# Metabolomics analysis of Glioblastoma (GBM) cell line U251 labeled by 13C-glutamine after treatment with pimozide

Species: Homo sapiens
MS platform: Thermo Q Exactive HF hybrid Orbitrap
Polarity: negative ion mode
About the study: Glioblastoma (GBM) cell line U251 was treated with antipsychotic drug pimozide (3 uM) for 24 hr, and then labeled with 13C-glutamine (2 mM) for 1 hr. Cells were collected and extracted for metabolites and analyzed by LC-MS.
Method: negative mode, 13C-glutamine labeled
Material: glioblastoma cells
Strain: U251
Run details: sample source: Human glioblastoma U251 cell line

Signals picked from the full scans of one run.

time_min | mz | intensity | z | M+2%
1.45 | 222.941 | 1.8e5 | - | -
1.45 | 232.900 | 1.8e5 | - | -
1.45 | 112.040 | 8.3e5 | - | -
1.45 | 212.882 | 2.5e5 | - | -
1.45 | 193.035 | 4.8e5 | - | -
1.45 | 83.025 | 2.2e5 | - | -
1.45 | 558.900 | 2.3e5 | - | -
1.46 | 187.889 | 1.9e5 | - | -
1.46 | 190.018 | 9.5e5 | - | -
1.46 | 229.083 | 4.6e5 | - | -
1.46 | 377.085 | 2.5e5 | - | -
1.46 | 387.114 | 2.1e5 | - | -
1.46 | 304.115 | 7.4e5 | 1 | -
1.46 | 113.003 | 1.6e5 | - | -
1.47 | 119.035 | 7.7e5 | 1 | -
1.47 | 190.888 | 2.6e5 | - | -
1.47 | 173.093 | 6.6e5 | 1 | -
1.47 | 184.890 | 1.7e5 | - | -
1.47 | 177.040 | 7.9e5 | - | -
1.49 | 257.879 | 2.7e5 | - | -
1.49 | 169.062 | 3.9e5 | - | -
1.49 | 232.995 | 2.7e5 | - | -
1.49 | 259.876 | 1.7e5 | - | -
1.49 | 285.034 | 1.4e5 | - | -
1.49 | 576.911 | 2.5e5 | - | -
1.49 | 247.026 | 1.6e5 | - | -
1.50 | 274.954 | 2.7e5 | - | -
1.50 | 261.023 | 1.5e5 | - | -
1.50 | 212.955 | 4.1e5 | - | -
1.50 | 264.993 | 2.9e5 | - | -
1.50 | 331.126 | 2.4e5 | - | -
1.50 | 302.050 | 1.9e5 | - | -
1.50 | 214.952 | 1.4e5 | - | -
1.50 | 521.982 | 6.6e5 | - | -
1.50 | 318.094 | 2.6e5 | - | -
1.50 | 332.981 | 1.6e5 | - | -
1.50 | 202.005 | 1.3e5 | - | -
1.51 | 187.073 | 3.8e5 | - | -
1.51 | 346.976 | 2.9e5 | - | -
1.51 | 275.088 | 1.2e6 | - | -
1.51 | 222.910 | 5.3e5 | - | -
1.51 | 161.006 | 1.7e5 | - | -
1.51 | 350.950 | 2.6e5 | - | -
1.51 | 322.978 | 2.4e5 | - | -
1.51 | 224.908 | 2.3e5 | - | -
1.51 | 303.012 | 2.2e5 | - | -
1.51 | 192.033 | 1.8e5 | - | -
1.51 | 408.976 | 6.5e5 | - | -
1.51 | 331.039 | 6.2e5 | - | -
1.51 | 319.006 | 3.4e5 | - | -
1.51 | 300.996 | 2.6e5 | - | -
1.51 | 309.057 | 2.1e5 | - | -
1.51 | 308.993 | 1.6e5 | - | -
1.52 | 267.035 | 6.6e5 | - | -
1.52 | 310.999 | 6.2e5 | - | -
1.52 | 340.989 | 3.3e5 | - | -
1.52 | 446.024 | 2.1e5 | - | -
1.52 | 133.447 | 2.6e5 | - | -
1.52 | 72.993 | 8.1e5 | - | -
1.52 | 132.583 | 2.3e5 | - | -
1.52 | 222.983 | 4.3e5 | - | -
1.53 | 637.183 | 3.3e5 | - | -
1.53 | 549.166 | 2.4e5 | - | -
1.53 | 320.955 | 3.8e5 | - | -
1.53 | 692.922 | 2.6e5 | - | -
1.54 | 347.023 | 9.6e5 | - | -
1.54 | 232.939 | 5.4e5 | - | -
1.54 | 119.035 | 2.4e5 | - | -
1.54 | 132.583 | 1.9e5 | - | -
1.55 | 456.066 | 9.5e5 | - | -
1.55 | 204.088 | 1.6e5 | - | -
1.55 | 478.047 | 2.4e5 | - | -
1.55 | 86.008 | 1.7e5 | - | -
1.56 | 111.009 | 6.2e5 | - | -
1.56 | 457.069 | 1.4e5 | - | -
1.56 | 158.045 | 1.4e5 | - | -
1.56 | 420.021 | 3.5e5 | - | -
1.56 | 129.019 | 1.9e5 | - | -
1.56 | 460.036 | 8.7e5 | 1 | -
1.57 | 627.086 | 2.3e5 | - | -
1.57 | 390.031 | 1.8e5 | - | -
1.57 | 363.989 | 2.1e5 | - | -
1.57 | 609.075 | 7.5e5 | 1 | -
1.57 | 128.010 | 3.5e5 | - | -
1.57 | 110.036 | 1.7e5 | - | -
1.57 | 372.021 | 1.1e6 | 1 | -
1.57 | 423.992 | 1.9e5 | - | -
1.57 | 300.033 | 1.7e5 | - | -
1.58 | 361.992 | 6.1e5 | - | -
1.58 | 114.020 | 5.4e5 | - | -
1.58 | 449.071 | 2.3e5 | - | -
1.58 | 248.974 | 1.4e5 | - | -
1.58 | 467.071 | 1.7e5 | - | -
1.58 | 130.062 | 1.4e5 | - | -
1.58 | 379.055 | 1.4e5 | - | -
1.58 | 144.968 | 1.9e5 | - | -
1.59 | 257.006 | 5.4e5 | - | -
1.59 | 299.099 | 2.5e5 | - | -
1.59 | 72.993 | 1.6e5 | - | -
1.59 | 212.017 | 2.5e5 | - | -
1.59 | 206.967 | 2.0e5 | - | -
1.59 | 173.057 | 1.9e5 | - | -
1.59 | 157.025 | 1.7e5 | - | -
1.59 | 308.978 | 1.4e5 | - | -
1.59 | 104.954 | 3.2e5 | - | -
1.59 | 242.007 | 2.5e5 | - | -
1.59 | 558.899 | 2.1e5 | 1 | -
1.60 | 132.947 | 6.7e5 | - | -
1.60 | 318.094 | 3.4e5 | - | -
1.60 | 194.946 | 2.9e5 | - | -
1.60 | 289.067 | 2.8e5 | - | -
1.60 | 201.989 | 2.5e5 | - | -
1.60 | 231.931 | 1.9e5 | - | -
1.60 | 180.973 | 1.7e5 | - | -
1.60 | 91.004 | 7.4e5 | - | -
1.60 | 258.023 | 2.9e5 | - | -
1.60 | 326.097 | 9.3e5 | 1 | -
1.60 | 402.091 | 3.9e5 | 1 | -
1.60 | 180.900 | 1.9e5 | - | -
1.60 | 260.088 | 1.6e5 | - | -
1.60 | 424.074 | 1.6e5 | - | -
1.61 | 180.041 | 6.1e5 | - | -
1.61 | 134.943 | 2.3e5 | - | -
1.61 | 171.078 | 3.8e5 | - | -
1.61 | 188.888 | 1.4e5 | - | -
1.61 | 102.957 | 9.0e5 | - | -
1.61 | 154.928 | 6.4e5 | - | -
1.61 | 94.925 | 3.5e5 | - | -
1.61 | 576.910 | 2.5e5 | - | -
1.61 | 176.936 | 2.2e5 | - | -
1.61 | 156.925 | 2.2e5 | - | -
1.61 | 190.888 | 1.9e5 | - | -
1.61 | 257.879 | 1.4e5 | - | -
1.61 | 164.957 | 6.6e5 | - | -
1.61 | 92.928 | 4.7e5 | - | -
1.61 | 226.978 | 2.4e5 | - | -
1.61 | 376.100 | 1.6e5 | - | -
1.61 | 127.001 | 1.5e5 | - | -
1.61 | 628.057 | 1.4e5 | - | -
1.61 | 517.110 | 1.3e5 | - | -
1.62 | 128.959 | 3.3e5 | - | -
1.62 | 178.978 | 2.2e5 | - | -
1.62 | 197.808 | 1.1e6 | - | -
1.62 | 160.842 | 9.1e5 | - | -
1.62 | 195.811 | 8.7e5 | - | -
1.62 | 162.839 | 8.3e5 | - | -
1.62 | 132.868 | 7.2e5 | - | -
1.62 | 199.805 | 5.2e5 | - | -
1.62 | 164.836 | 2.7e5 | - | -
1.62 | 239.065 | 2.7e5 | - | -
1.62 | 604.904 | 1.9e5 | - | -
1.63 | 190.928 | 7.6e5 | - | -
1.63 | 134.865 | 7.1e5 | - | -
1.63 | 146.938 | 3.8e5 | - | -
1.63 | 117.019 | 1.2e6 | 1 | -
1.63 | 161.009 | 6.2e5 | - | -
1.63 | 130.015 | 2.8e5 | - | -
1.63 | 136.863 | 2.7e5 | - | -
1.63 | 269.075 | 5.4e5 | - | -
1.63 | 331.162 | 1.3e5 | - | -
1.64 | 266.004 | 3.0e5 | - | -
1.64 | 345.070 | 2.7e5 | - | -
1.64 | 185.093 | 1.6e5 | - | -
1.64 | 302.048 | 1.4e5 | - | -
1.64 | 260.038 | 1.2e6 | 1 | -
1.64 | 204.004 | 7.2e5 | - | -
1.64 | 182.022 | 1.6e5 | - | -
1.64 | 147.043 | 1.5e5 | - | -
1.64 | 293.098 | 9.1e5 | 1 | -
1.64 | 244.022 | 8.1e5 | 1 | -
1.64 | 206.001 | 2.0e5 | - | -
1.64 | 214.033 | 1.3e6 | - | -
1.64 | 98.025 | 9.3e5 | 1 | -
1.64 | 74.025 | 5.5e5 | - | -
1.64 | 104.035 | 4.3e5 | - | -
1.64 | 530.171 | 3.7e5 | 1 | -
1.64 | 288.053 | 3.6e5 | - | -
1.64 | 315.080 | 3.3e5 | 1 | -
1.64 | 202.036 | 3.2e5 | - | -
1.64 | 88.988 | 1.8e5 | - | -
1.65 | 415.097 | 1.8e5 | - | -
1.65 | 315.056 | 1.6e5 | - | -
1.65 | 336.032 | 1.4e5 | - | -
1.65 | 307.123 | 8.6e5 | 1 | -
1.65 | 711.221 | 2.2e5 | 1 | -
1.65 | 237.061 | 1.4e5 | - | -
1.65 | 190.018 | 1.3e6 | - | -
1.65 | 111.020 | 1.2e6 | - | -
1.65 | 202.973 | 1.0e6 | 1 | 32
1.65 | 264.973 | 8.6e5 | - | -
1.65 | 351.957 | 1.6e5 | - | -
1.66 | 213.001 | 1.0e6 | 1 | -
1.66 | 163.025 | 6.3e5 | - | -
1.66 | 301.016 | 4.3e5 | - | -
1.66 | 244.939 | 3.5e5 | - | -
1.66 | 234.983 | 2.7e5 | - | -
1.66 | 242.991 | 1.3e6 | - | -
1.66 | 334.999 | 7.1e5 | 1 | -
1.66 | 193.035 | 3.1e5 | - | -
1.66 | 358.021 | 2.5e5 | - | -
